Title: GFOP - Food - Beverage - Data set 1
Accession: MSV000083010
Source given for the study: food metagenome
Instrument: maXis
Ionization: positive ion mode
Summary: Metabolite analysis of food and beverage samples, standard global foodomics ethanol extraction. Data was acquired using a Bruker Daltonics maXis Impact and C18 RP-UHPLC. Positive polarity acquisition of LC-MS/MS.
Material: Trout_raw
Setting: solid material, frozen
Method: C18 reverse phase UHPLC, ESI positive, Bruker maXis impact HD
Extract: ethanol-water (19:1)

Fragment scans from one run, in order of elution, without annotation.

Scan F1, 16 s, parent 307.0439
70.065: 4 | 97.075: 5 | 109.074: 7 | 116.072: 10 | 126.103: 10 | 130.096: 8 | 132.077: 9 | 136.046: 10 | 136.078: 8 | 158.091: 8 | 158.922: 6 | 170.031: 11 | 170.061: 6 | 170.092: 100 | 171.098: 6 | 174.897: 9 | 175.002: 21 | 175.119: 54 | 176.120: 8 | 179.003: 5 | 185.957: 4 | 188.075: 5

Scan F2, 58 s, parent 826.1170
188.071: 28 | 205.097: 15 | 622.029: 100 | 623.032: 16

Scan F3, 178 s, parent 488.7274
86.098: 4 | 120.081: 100 | 121.084: 5 | 129.069: 7 | 140.080: 6 | 158.090: 7 | 175.121: 13 | 177.100: 13 | 191.120: 13 | 205.097: 9 | 230.147: 5 | 255.144: 29 | 256.149: 4 | 272.170: 9 | 276.134: 8 | 288.082: 10 | 326.177: 7 | 343.150: 4 | 343.207: 18 | 359.118: 5 | 458.231: 12 | 459.241: 5

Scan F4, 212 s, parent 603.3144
70.067: 8 | 86.099: 8 | 141.102: 12 | 169.095: 23 | 171.111: 27 | 185.126: 8 | 199.108: 37 | 240.134: 41 | 252.129: 13 | 270.145: 77 | 271.149: 13 | 313.186: 21 | 323.175: 10 | 341.183: 100 | 342.177: 13 | 353.220: 14 | 426.271: 16 | 436.255: 12 | 454.263: 38 | 455.272: 11 | 502.275: 9 | 603.315: 44

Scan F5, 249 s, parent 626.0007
540.005: 5 | 541.009: 10 | 622.028: 18 | 623.031: 100 | 624.033: 21

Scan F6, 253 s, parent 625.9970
541.009: 10 | 622.028: 16 | 623.032: 100 | 624.033: 16

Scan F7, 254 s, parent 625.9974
541.011: 7 | 622.029: 18 | 623.031: 100 | 624.034: 16

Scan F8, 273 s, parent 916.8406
147.076: 34 | 184.106: 8 | 200.138: 5 | 212.102: 47 | 213.101: 6 | 260.161: 18 | 280.164: 6 | 297.192: 9 | 325.187: 32 | 454.228: 11 | 471.256: 100 | 472.257: 29 | 584.344: 13 | 585.338: 5 | 689.034: 5 | 769.415: 6 | 820.433: 6 | 856.419: 5 | 868.144: 6 | 868.488: 9 | 876.491: 5 | 876.980: 5

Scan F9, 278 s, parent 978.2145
130.052: 5 | 147.076: 29 | 184.112: 5 | 212.103: 36 | 260.160: 29 | 297.193: 8 | 325.187: 16 | 453.246: 6 | 454.234: 11 | 471.185: 5 | 471.256: 100 | 472.258: 25 | 584.338: 25 | 698.383: 6 | 754.908: 8 | 861.489: 6 | 912.489: 6 | 929.854: 7 | 930.194: 6 | 968.544: 6 | 969.058: 9 | 969.570: 6

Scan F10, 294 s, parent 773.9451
319.242: 4 | 337.253: 21 | 338.256: 6 | 462.268: 100 | 463.271: 28 | 464.269: 9 | 480.278: 27 | 481.280: 8 | 498.288: 12 | 516.300: 4

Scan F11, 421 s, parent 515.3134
86.098: 5 | 104.107: 36 | 146.981: 17 | 184.071: 6 | 313.272: 21 | 459.248: 100 | 460.251: 14 | 478.331: 10 | 486.278: 4

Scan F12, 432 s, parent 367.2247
86.096: 5 | 121.102: 6 | 146.098: 6 | 347.257: 37 | 348.257: 6 | 350.344: 10 | 365.270: 100

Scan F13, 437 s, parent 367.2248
79.056: 6 | 122.100: 9 | 129.066: 7 | 131.084: 9 | 132.086: 8 | 133.100: 8 | 134.099: 10 | 141.067: 6 | 146.096: 9 | 157.098: 6 | 159.119: 7 | 169.097: 6 | 175.136: 6 | 181.125: 7 | 200.142: 6 | 216.174: 7 | 288.199: 14 | 319.262: 8 | 347.257: 48 | 348.262: 11 | 365.213: 13 | 365.268: 100

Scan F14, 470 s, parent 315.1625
97.965: 5 | 115.975: 3 | 128.986: 5 | 133.990: 3 | 141.021: 2 | 146.997: 3 | 148.002: 3 | 149.030: 3 | 149.058: 3 | 167.039: 6 | 177.061: 2 | 185.051: 5 | 197.045: 3 | 199.061: 3 | 207.068: 4 | 215.058: 6 | 225.079: 4 | 237.079: 4 | 264.107: 4 | 315.163: 100

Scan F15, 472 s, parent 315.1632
97.968: 3 | 115.978: 3 | 123.011: 3 | 137.031: 4 | 149.059: 9 | 165.053: 3 | 167.041: 4 | 185.048: 4 | 203.055: 8 | 207.068: 3 | 211.066: 4 | 215.056: 3 | 243.089: 4 | 315.162: 100

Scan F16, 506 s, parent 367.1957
121.101: 5 | 123.013: 3 | 155.038: 5 | 169.052: 4 | 205.036: 4 | 209.048: 6 | 227.061: 3 | 249.079: 6 | 267.098: 6 | 329.254: 7 | 367.195: 100

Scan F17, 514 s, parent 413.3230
337.205: 22 | 338.203: 4 | 339.225: 6 | 355.212: 7 | 413.322: 100

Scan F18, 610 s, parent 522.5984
184.075: 4 | 270.312: 6 | 520.583: 8 | 522.598: 100

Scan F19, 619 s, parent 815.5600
184.073: 100 | 185.076: 8 | 815.559: 44

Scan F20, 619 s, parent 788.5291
184.073: 100 | 185.076: 8 | 603.535: 22 | 604.536: 10 | 605.547: 5 | 647.504: 29 | 648.507: 13 | 649.509: 4

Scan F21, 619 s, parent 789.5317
184.073: 100 | 185.076: 6 | 603.535: 25 | 604.539: 10 | 605.551: 5 | 647.503: 32 | 648.509: 14

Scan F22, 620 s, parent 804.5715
117.091: 12 | 146.982: 10 | 175.133: 7 | 184.072: 100 | 185.082: 6 | 389.252: 5 | 505.334: 13 | 563.375: 6 | 679.466: 5 | 737.502: 6 | 747.500: 6 | 795.539: 5 | 801.690: 5 | 802.536: 5

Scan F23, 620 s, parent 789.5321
184.073: 100 | 185.076: 8 | 603.534: 22 | 604.538: 9 | 605.546: 5 | 647.504: 19 | 648.512: 9

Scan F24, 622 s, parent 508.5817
506.572: 5 | 508.580: 100

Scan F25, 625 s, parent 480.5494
480.549: 100

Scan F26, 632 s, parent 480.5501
225.235: 4 | 226.218: 12 | 264.270: 5 | 282.277: 21 | 480.551: 100

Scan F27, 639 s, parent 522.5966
190.902: 10 | 520.580: 9 | 522.601: 100

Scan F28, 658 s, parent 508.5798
506.564: 6 | 508.583: 100

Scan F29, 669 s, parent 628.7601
563.368: 6 | 628.761: 100

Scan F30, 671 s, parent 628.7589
447.291: 4 | 496.334: 7 | 628.759: 100

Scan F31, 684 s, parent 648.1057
563.374: 5 | 621.419: 4 | 648.105: 100

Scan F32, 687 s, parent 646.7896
117.091: 63 | 351.217: 68 | 467.303: 75 | 563.380: 100 | 632.432: 78 | 632.763: 61

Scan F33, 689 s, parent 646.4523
117.091: 100 | 505.331: 97

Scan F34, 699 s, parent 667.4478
563.376: 7 | 651.777: 5 | 667.452: 100

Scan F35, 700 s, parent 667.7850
505.339: 7 | 510.829: 8 | 539.346: 6 | 667.787: 100

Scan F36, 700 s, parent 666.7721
423.269: 6 | 438.292: 7 | 452.284: 6 | 651.767: 15 | 663.489: 7 | 666.768: 100

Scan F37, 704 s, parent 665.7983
475.288: 95 | 621.413: 100 | 651.435: 79 | 663.468: 85

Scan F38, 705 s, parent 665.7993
117.091: 73 | 175.144: 72 | 438.293: 79 | 447.290: 81 | 495.263: 94 | 505.322: 84 | 510.562: 100 | 568.865: 92

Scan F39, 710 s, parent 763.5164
101.071: 100 | 102.074: 11 | 184.073: 9 | 623.506: 15 | 624.511: 8 | 763.509: 4

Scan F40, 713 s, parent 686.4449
671.115: 6 | 684.426: 4 | 686.448: 100

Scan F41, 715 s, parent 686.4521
394.243: 4 | 670.779: 6 | 671.126: 4 | 671.446: 6 | 683.431: 4 | 686.448: 100

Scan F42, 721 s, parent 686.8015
389.263: 5 | 409.270: 6 | 438.285: 7 | 525.352: 6 | 686.798: 100

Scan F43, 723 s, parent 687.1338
685.433: 41 | 687.138: 100

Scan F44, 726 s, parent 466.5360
214.251: 5 | 242.284: 4 | 466.535: 100

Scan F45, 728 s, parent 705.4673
452.288: 6 | 690.781: 6 | 705.469: 100
